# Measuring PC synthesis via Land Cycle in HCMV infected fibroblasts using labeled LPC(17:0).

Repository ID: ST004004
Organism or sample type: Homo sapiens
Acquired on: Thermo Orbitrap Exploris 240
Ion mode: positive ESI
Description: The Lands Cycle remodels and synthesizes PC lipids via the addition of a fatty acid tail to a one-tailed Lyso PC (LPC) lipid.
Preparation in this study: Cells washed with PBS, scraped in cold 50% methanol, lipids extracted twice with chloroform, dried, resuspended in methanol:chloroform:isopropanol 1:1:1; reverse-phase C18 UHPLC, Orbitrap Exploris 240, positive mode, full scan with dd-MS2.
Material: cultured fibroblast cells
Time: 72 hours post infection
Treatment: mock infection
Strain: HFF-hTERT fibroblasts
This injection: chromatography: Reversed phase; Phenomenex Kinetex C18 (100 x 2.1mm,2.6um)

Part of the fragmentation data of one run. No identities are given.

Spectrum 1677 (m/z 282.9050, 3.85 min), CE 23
Ion m/z, Relative intensity
63.067, 79
152.904, 100
152.973, 84

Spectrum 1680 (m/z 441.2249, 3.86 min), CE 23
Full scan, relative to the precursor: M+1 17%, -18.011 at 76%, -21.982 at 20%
Ion m/z, Relative intensity
68.016, 3
83.004, 3
145.924, 3
228.964, 6
441.224, 100

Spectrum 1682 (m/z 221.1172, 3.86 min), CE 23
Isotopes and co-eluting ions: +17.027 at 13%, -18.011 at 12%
Ion m/z, Relative intensity
74.968, 4
89.899, 3
90.977, 11
92.938, 3
100.047, 3
108.099, 3
138.944, 4
163.180, 4
165.055, 7
221.117, 100

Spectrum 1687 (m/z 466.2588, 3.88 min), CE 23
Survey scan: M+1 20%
Ion m/z, Relative intensity
51.070, 43
72.999, 53
73.002, 44
86.921, 47
108.124, 47
191.077, 48
202.066, 100
228.972, 45

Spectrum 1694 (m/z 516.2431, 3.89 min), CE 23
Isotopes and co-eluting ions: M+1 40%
Ion m/z, Relative intensity
55.916, 3
202.077, 17
210.207, 3
228.965, 4
262.235, 3
271.802, 3
274.283, 3
406.218, 3
457.231, 5
516.243, 100

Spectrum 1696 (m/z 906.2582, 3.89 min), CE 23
Ion m/z, Relative intensity
144.026, 27
155.811, 30
168.194, 25
202.078, 100
203.081, 32
219.923, 25
229.767, 26
309.798, 24
344.149, 26
355.069, 35
429.090, 34

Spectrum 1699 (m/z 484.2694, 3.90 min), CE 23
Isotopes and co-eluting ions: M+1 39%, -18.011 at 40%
Ion m/z, Relative intensity
93.055, 20
115.096, 22
117.974, 16
143.985, 19
199.047, 18
202.078, 100
282.993, 20
325.102, 20
459.252, 19
469.390, 19
484.276, 83

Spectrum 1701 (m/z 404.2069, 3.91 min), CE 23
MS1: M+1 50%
Ion m/z, Relative intensity
63.010, 22
88.978, 22
195.844, 23
202.077, 100
228.961, 21
239.919, 22

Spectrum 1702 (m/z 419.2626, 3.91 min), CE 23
Ion m/z, Relative intensity
138.175, 16
202.078, 100
263.817, 18
291.753, 15
295.821, 15
363.174, 23

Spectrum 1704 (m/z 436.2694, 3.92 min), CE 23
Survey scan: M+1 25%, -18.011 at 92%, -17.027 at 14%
Ion m/z, Relative intensity
135.945, 16
181.803, 15
202.078, 100
221.201, 16
228.971, 18
229.035, 16
260.084, 15

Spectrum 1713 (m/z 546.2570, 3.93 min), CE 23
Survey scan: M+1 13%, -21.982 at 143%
Ion m/z, Relative intensity
97.001, 3
228.961, 4
266.149, 3
278.127, 3
281.910, 4
485.202, 3
546.256, 100

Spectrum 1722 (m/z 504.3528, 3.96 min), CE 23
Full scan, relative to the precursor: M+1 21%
Ion m/z, Relative intensity
58.017, 100
102.960, 85
161.132, 86
188.056, 83
377.779, 97

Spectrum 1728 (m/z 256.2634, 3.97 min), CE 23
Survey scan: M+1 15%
Ion m/z, Relative intensity
256.263, 100

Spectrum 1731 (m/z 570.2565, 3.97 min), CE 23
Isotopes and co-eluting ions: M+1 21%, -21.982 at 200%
Ion m/z, Relative intensity
133.086, 3
164.955, 3
184.073, 6
276.194, 3
295.138, 3
509.203, 6
570.256, 100

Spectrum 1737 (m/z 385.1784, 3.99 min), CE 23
Ion m/z, Relative intensity
59.049, 5
67.054, 8
81.070, 7
87.935, 5
93.070, 6
93.899, 5
99.036, 5
131.086, 9
133.101, 7
385.178, 100

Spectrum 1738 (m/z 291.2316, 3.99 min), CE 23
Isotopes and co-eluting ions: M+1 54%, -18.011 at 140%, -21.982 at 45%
Ion m/z, Relative intensity
74.061, 22
76.906, 29
161.102, 26
291.231, 100

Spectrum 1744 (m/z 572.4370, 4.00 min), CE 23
Ion m/z, Relative intensity
61.020, 60
81.883, 51
89.060, 97
202.090, 100
213.782, 55

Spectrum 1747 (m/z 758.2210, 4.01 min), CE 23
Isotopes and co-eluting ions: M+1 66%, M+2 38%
Ion m/z, Relative intensity
80.948, 9
117.961, 7
126.149, 7
139.185, 5
149.045, 16
152.809, 7
167.055, 10
168.937, 6
185.841, 6
202.089, 12
221.084, 16
224.272, 5
225.043, 12
228.966, 6
239.095, 13
281.050, 34
295.104, 8
299.062, 100
328.253, 7
341.019, 10
355.070, 48
359.029, 40
366.720, 6
366.893, 6
369.123, 7
415.036, 45
429.088, 78
467.877, 6
503.107, 63
603.132, 6

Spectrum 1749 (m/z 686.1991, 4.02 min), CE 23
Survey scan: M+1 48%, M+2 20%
Ion m/z, Relative intensity
75.029, 30
75.959, 33
134.089, 32
141.161, 33
228.961, 43
228.974, 32
304.184, 28
318.663, 31
337.886, 32
356.071, 57
358.069, 37
360.029, 40
363.990, 28
430.091, 53
431.087, 100
432.088, 97
461.100, 33
469.527, 31
515.210, 29
676.491, 31

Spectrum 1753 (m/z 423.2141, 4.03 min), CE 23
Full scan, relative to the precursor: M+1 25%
Ion m/z, Relative intensity
56.933, 4
88.978, 6
122.891, 4
151.815, 4
228.964, 6
423.214, 100

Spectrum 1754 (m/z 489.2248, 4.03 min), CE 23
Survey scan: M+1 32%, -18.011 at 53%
Ion m/z, Relative intensity
60.983, 3
77.924, 3
103.905, 3
140.979, 4
160.951, 3
183.183, 4
398.866, 4
489.225, 100

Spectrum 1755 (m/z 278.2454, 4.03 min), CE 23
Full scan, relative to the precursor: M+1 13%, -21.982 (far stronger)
Ion m/z, Relative intensity
71.990, 25
85.011, 28
86.878, 28
89.985, 27
99.988, 29
139.045, 24
278.246, 100

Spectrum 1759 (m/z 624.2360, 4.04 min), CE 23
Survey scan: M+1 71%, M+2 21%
Ion m/z, Relative intensity
77.106, 82
112.041, 91
154.022, 84
266.883, 100
310.330, 79
544.226, 83

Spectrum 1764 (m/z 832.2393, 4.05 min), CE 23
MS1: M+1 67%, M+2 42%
Ion m/z, Relative intensity
122.978, 12
134.088, 12
201.956, 12
221.085, 12
223.814, 12
228.963, 18
239.095, 23
281.052, 11
299.062, 32
355.070, 100
415.036, 24
429.091, 23
603.803, 12
777.539, 13

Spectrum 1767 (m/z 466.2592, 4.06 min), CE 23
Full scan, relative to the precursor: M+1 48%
Ion m/z, Relative intensity
50.058, 76
52.981, 83
284.898, 88
325.274, 100
337.323, 100
379.059, 84

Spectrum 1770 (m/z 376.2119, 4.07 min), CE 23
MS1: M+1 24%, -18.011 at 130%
Ion m/z, Relative intensity
51.988, 63
54.966, 64
62.948, 70
152.107, 100
194.867, 70
225.897, 76
249.206, 72
260.111, 72
260.885, 83
317.214, 81

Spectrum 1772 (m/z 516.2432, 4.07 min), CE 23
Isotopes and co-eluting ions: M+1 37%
Ion m/z, Relative intensity
56.034, 3
60.038, 2
80.984, 3
85.898, 3
91.959, 3
119.886, 2
130.090, 2
190.110, 2
228.963, 3
344.248, 3
386.184, 3
506.389, 3
516.243, 100

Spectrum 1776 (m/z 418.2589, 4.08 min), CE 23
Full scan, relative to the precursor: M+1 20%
Ion m/z, Relative intensity
59.034, 76
137.035, 72
138.010, 70
202.090, 100

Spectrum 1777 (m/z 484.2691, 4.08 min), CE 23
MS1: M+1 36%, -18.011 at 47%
Ion m/z, Relative intensity
76.975, 18
226.777, 21
338.207, 21
484.275, 100

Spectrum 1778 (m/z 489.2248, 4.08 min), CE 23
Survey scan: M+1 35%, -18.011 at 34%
Ion m/z, Relative intensity
202.090, 76
222.818, 37
228.961, 48
228.973, 50
349.273, 100
